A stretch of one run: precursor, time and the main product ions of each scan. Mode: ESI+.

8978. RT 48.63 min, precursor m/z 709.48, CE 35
597.41 / 100, 691.49 / 2

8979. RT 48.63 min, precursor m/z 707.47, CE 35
352.16 / 2, 521.38 / 4, 539.51 / 4, 595.41 / 100, 613.71 / 6,
689.54 / 3

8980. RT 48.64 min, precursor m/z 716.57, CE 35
259.40 / 9, 349.20 / 11, 437.32 / 84, 438.29 / 100, 519.60 / 47,
520.38 / 13, 598.64 / 8, 636.40 / 8, 689.06 / 18, 697.35 / 11

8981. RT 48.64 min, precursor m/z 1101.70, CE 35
339.14 / 5, 485.32 / 18, 486.30 / 8, 607.26 / 12, 647.27 / 30,
665.26 / 100, 891.42 / 10, 970.49 / 7, 1043.37 / 21, 1083.58 / 35

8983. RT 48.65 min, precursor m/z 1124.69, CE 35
994.55 / 8, 995.59 / 7, 1037.70 / 4, 1038.63 / 5, 1065.69 / 85,
1066.65 / 100, 1095.65 / 4, 1096.66 / 4, 1105.69 / 20, 1106.74 / 24

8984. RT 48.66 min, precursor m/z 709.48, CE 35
597.42 / 100, 611.40 / 2, 691.35 / 4

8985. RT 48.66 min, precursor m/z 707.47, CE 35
521.40 / 4, 595.53 / 100, 613.47 / 3

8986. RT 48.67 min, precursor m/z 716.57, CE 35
303.03 / 20, 332.47 / 29, 437.68 / 100, 438.64 / 17, 439.38 / 16,
504.45 / 29, 519.55 / 37, 520.24 / 96, 554.40 / 20, 573.38 / 70

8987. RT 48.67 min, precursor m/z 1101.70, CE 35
485.32 / 19, 486.29 / 10, 607.35 / 12, 647.35 / 38, 665.25 / 100,
891.48 / 6, 892.44 / 6, 970.37 / 7, 1043.44 / 19, 1083.58 / 30

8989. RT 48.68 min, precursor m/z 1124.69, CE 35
994.56 / 4, 995.62 / 7, 1037.73 / 2, 1038.69 / 3, 1065.62 / 45,
1066.61 / 100, 1067.48 / 2, 1096.70 / 5, 1105.68 / 10, 1106.68 / 26

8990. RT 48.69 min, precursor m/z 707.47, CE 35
469.36 / 2, 489.57 / 3, 507.36 / 2, 521.52 / 5, 577.40 / 3,
595.44 / 100, 613.50 / 7

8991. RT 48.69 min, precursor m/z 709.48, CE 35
596.42 / 6, 597.50 / 100, 691.29 / 4

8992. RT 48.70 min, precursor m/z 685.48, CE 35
377.77 / 68, 413.53 / 29, 465.45 / 28, 502.35 / 81, 503.49 / 54,
573.17 / 73, 582.59 / 51, 587.54 / 77, 653.20 / 74, 667.04 / 100

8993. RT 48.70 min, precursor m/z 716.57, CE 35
351.38 / 35, 429.46 / 62, 437.22 / 63, 438.33 / 72, 520.39 / 100,
573.31 / 80, 604.37 / 31, 622.75 / 51, 656.45 / 41, 698.22 / 33

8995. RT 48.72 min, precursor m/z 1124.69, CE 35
994.59 / 8, 995.72 / 7, 1037.67 / 3, 1038.63 / 4, 1065.65 / 99,
1066.66 / 100, 1095.53 / 4, 1096.63 / 4, 1105.64 / 22, 1106.62 / 28

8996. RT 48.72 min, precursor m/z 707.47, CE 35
503.37 / 3, 521.57 / 5, 577.56 / 3, 595.44 / 100, 613.65 / 7,
689.44 / 4

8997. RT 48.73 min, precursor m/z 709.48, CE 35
597.45 / 100, 691.45 / 2

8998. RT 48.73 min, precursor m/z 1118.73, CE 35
763.37 / 65, 806.62 / 62, 877.40 / 73, 895.66 / 44, 962.70 / 64,
990.34 / 40, 1008.46 / 58, 1089.47 / 57, 1091.47 / 100, 1101.73 / 56

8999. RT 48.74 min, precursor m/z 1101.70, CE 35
485.28 / 19, 486.32 / 6, 504.11 / 7, 607.21 / 10, 647.34 / 25,
665.23 / 100, 891.55 / 6, 970.60 / 5, 1043.57 / 13, 1083.51 / 28

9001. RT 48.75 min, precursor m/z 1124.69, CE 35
994.71 / 4, 995.75 / 6, 1037.90 / 2, 1038.71 / 3, 1065.67 / 46,
1066.65 / 100, 1096.73 / 4, 1105.64 / 11, 1106.64 / 22

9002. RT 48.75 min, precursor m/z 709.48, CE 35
352.36 / 4, 441.54 / 5, 510.32 / 4, 513.38 / 4, 523.64 / 4,
541.35 / 6, 596.66 / 25, 597.62 / 100, 611.33 / 6, 691.48 / 14

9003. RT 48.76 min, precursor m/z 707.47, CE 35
521.47 / 5, 573.44 / 2, 577.53 / 3, 595.44 / 100, 613.67 / 5

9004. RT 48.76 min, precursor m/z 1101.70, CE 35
339.33 / 7, 485.30 / 21, 486.23 / 9, 607.36 / 9, 647.27 / 31,
665.26 / 100, 891.38 / 8, 892.47 / 7, 1043.55 / 20, 1083.61 / 33

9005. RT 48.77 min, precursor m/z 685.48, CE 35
317.33 / 100, 323.33 / 77, 504.22 / 72, 586.79 / 96, 598.50 / 58,
600.47 / 44, 610.65 / 76, 625.52 / 71, 627.79 / 66, 656.60 / 85

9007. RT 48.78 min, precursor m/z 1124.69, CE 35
994.58 / 7, 995.65 / 6, 1037.58 / 4, 1038.66 / 4, 1065.64 / 95,
1066.61 / 100, 1095.67 / 3, 1096.61 / 4, 1105.67 / 18, 1106.64 / 26

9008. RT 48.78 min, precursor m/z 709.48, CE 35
461.24 / 4, 467.47 / 4, 470.63 / 5, 471.42 / 4, 509.58 / 3,
595.44 / 4, 596.46 / 25, 597.46 / 100, 614.64 / 3, 691.11 / 7

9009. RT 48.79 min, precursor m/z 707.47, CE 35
451.38 / 2, 539.55 / 2, 577.66 / 2, 595.49 / 100, 613.62 / 8,
689.19 / 3

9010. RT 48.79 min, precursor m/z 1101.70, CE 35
339.37 / 6, 485.30 / 18, 486.33 / 7, 647.36 / 29, 665.26 / 100,
891.43 / 8, 892.48 / 8, 970.53 / 6, 1043.58 / 14, 1083.59 / 36

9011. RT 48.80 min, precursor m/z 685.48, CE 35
307.23 / 31, 388.20 / 68, 403.58 / 45, 425.75 / 44, 549.59 / 41,
585.31 / 30, 605.36 / 100, 626.41 / 78, 644.15 / 28, 653.31 / 49

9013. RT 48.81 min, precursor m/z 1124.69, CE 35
994.56 / 5, 995.55 / 7, 1037.66 / 2, 1038.65 / 4, 1065.69 / 75,
1066.65 / 100, 1095.63 / 3, 1096.68 / 4, 1105.70 / 16, 1106.67 / 25

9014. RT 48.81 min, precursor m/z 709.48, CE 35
597.39 / 100, 611.48 / 2, 691.40 / 4

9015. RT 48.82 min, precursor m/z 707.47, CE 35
521.38 / 4, 573.44 / 3, 595.45 / 100, 613.43 / 9, 675.32 / 2

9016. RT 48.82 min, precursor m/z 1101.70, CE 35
485.29 / 23, 486.32 / 7, 607.31 / 9, 647.28 / 32, 665.21 / 100,
891.41 / 7, 892.26 / 6, 970.39 / 7, 1043.48 / 19, 1083.54 / 31

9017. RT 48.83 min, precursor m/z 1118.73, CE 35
877.54 / 31, 890.71 / 24, 913.28 / 45, 962.59 / 31, 1008.49 / 28,
1074.31 / 33, 1075.61 / 42, 1089.59 / 49, 1090.64 / 26, 1091.61 / 100

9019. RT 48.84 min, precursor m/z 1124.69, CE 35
994.64 / 6, 995.65 / 6, 1037.66 / 4, 1038.69 / 4, 1065.65 / 100,
1066.64 / 89, 1095.56 / 3, 1096.61 / 3, 1105.71 / 24, 1106.64 / 23

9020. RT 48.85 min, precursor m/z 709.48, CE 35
317.34 / 2, 579.62 / 2, 597.59 / 100, 691.49 / 8

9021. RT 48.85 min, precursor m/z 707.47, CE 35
521.43 / 4, 539.35 / 3, 559.45 / 4, 573.37 / 3, 595.45 / 100,
613.53 / 5

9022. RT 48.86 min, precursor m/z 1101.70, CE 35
339.07 / 5, 485.29 / 19, 486.24 / 8, 607.31 / 9, 647.26 / 36,
665.22 / 100, 891.36 / 10, 970.40 / 9, 1043.49 / 24, 1083.65 / 38

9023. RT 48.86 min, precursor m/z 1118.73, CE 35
763.71 / 13, 865.45 / 26, 877.44 / 29, 894.34 / 18, 980.67 / 10,
1008.77 / 35, 1075.01 / 25, 1075.89 / 11, 1089.60 / 29, 1091.63 / 100

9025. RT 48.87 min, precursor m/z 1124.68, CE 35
994.52 / 6, 995.58 / 6, 1037.70 / 3, 1038.65 / 4, 1065.62 / 100,
1066.60 / 100, 1095.64 / 3, 1096.77 / 3, 1105.70 / 24, 1106.66 / 25

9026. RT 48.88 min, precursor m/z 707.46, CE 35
521.41 / 5, 573.52 / 2, 577.46 / 3, 595.51 / 100, 613.46 / 7

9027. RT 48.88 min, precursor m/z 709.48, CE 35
317.44 / 2, 595.83 / 2, 596.58 / 17, 597.54 / 100, 691.49 / 2

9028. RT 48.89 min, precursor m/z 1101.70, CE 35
339.20 / 5, 485.22 / 23, 486.17 / 9, 607.39 / 8, 647.24 / 32,
665.22 / 100, 891.45 / 11, 970.47 / 9, 1043.36 / 15, 1083.57 / 32

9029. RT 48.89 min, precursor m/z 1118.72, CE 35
722.48 / 28, 877.46 / 20, 908.31 / 23, 962.55 / 40, 1008.34 / 36,
1050.15 / 17, 1060.78 / 20, 1075.79 / 50, 1090.10 / 30, 1091.62 / 100

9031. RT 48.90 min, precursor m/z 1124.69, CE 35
863.49 / 3, 994.57 / 9, 995.60 / 7, 1037.66 / 4, 1065.64 / 98,
1066.61 / 100, 1095.59 / 3, 1096.70 / 5, 1105.69 / 23, 1106.67 / 25

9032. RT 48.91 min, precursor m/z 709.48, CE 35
317.30 / 2, 579.61 / 2, 597.50 / 100, 691.52 / 4

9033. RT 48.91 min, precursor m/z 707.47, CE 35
241.27 / 2, 521.69 / 3, 559.13 / 2, 573.55 / 3, 577.53 / 6,
595.55 / 100, 613.53 / 4, 689.50 / 4

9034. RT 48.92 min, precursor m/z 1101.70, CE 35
485.26 / 20, 486.33 / 7, 504.21 / 6, 607.28 / 8, 647.28 / 30,
665.26 / 100, 891.47 / 7, 892.43 / 5, 1043.54 / 14, 1083.56 / 29

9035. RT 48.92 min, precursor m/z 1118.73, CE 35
863.54 / 20, 914.69 / 17, 1008.72 / 14, 1034.71 / 17, 1075.73 / 61,
1089.54 / 34, 1090.57 / 17, 1091.61 / 100, 1101.25 / 14, 1101.94 / 14

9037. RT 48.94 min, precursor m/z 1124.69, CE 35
994.61 / 7, 995.61 / 8, 1037.68 / 3, 1038.63 / 4, 1065.67 / 96,
1066.65 / 100, 1095.56 / 4, 1096.75 / 3, 1105.60 / 21, 1106.65 / 27

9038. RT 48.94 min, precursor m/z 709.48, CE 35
579.51 / 3, 597.57 / 100, 691.25 / 3

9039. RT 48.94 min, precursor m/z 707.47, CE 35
539.44 / 2, 595.47 / 100, 613.61 / 5, 675.33 / 2

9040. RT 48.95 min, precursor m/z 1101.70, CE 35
339.33 / 6, 485.27 / 29, 486.34 / 10, 607.31 / 9, 647.22 / 32,
665.32 / 100, 891.53 / 11, 970.46 / 7, 1043.43 / 19, 1083.66 / 38

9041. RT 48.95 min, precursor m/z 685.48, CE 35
317.40 / 35, 370.46 / 50, 429.54 / 43, 485.21 / 26, 496.52 / 43,
567.29 / 30, 573.39 / 100, 587.53 / 55, 643.86 / 35, 657.08 / 34

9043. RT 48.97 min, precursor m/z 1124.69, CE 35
994.58 / 7, 995.72 / 5, 1037.66 / 4, 1038.75 / 3, 1065.62 / 100,
1066.67 / 85, 1095.63 / 4, 1096.67 / 3, 1105.68 / 22, 1106.64 / 22

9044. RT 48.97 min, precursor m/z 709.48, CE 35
541.61 / 2, 595.43 / 2, 596.48 / 11, 597.57 / 100, 691.33 / 5

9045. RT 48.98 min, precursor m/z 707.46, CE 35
521.32 / 3, 539.56 / 3, 595.41 / 100, 613.52 / 5

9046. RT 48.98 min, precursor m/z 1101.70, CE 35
485.28 / 28, 486.35 / 10, 607.27 / 14, 647.26 / 34, 665.38 / 100,
891.38 / 8, 892.43 / 5, 970.53 / 6, 1043.32 / 18, 1083.58 / 38

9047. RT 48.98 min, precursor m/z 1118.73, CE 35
523.86 / 52, 705.38 / 42, 763.69 / 47, 799.72 / 51, 962.37 / 90,
1020.76 / 67, 1022.48 / 77, 1075.81 / 75, 1091.03 / 55, 1091.83 / 100

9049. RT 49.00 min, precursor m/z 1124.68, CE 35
994.59 / 7, 995.65 / 6, 1037.85 / 3, 1038.63 / 3, 1065.66 / 70,
1066.66 / 100, 1095.67 / 3, 1096.70 / 4, 1105.65 / 16, 1106.73 / 24

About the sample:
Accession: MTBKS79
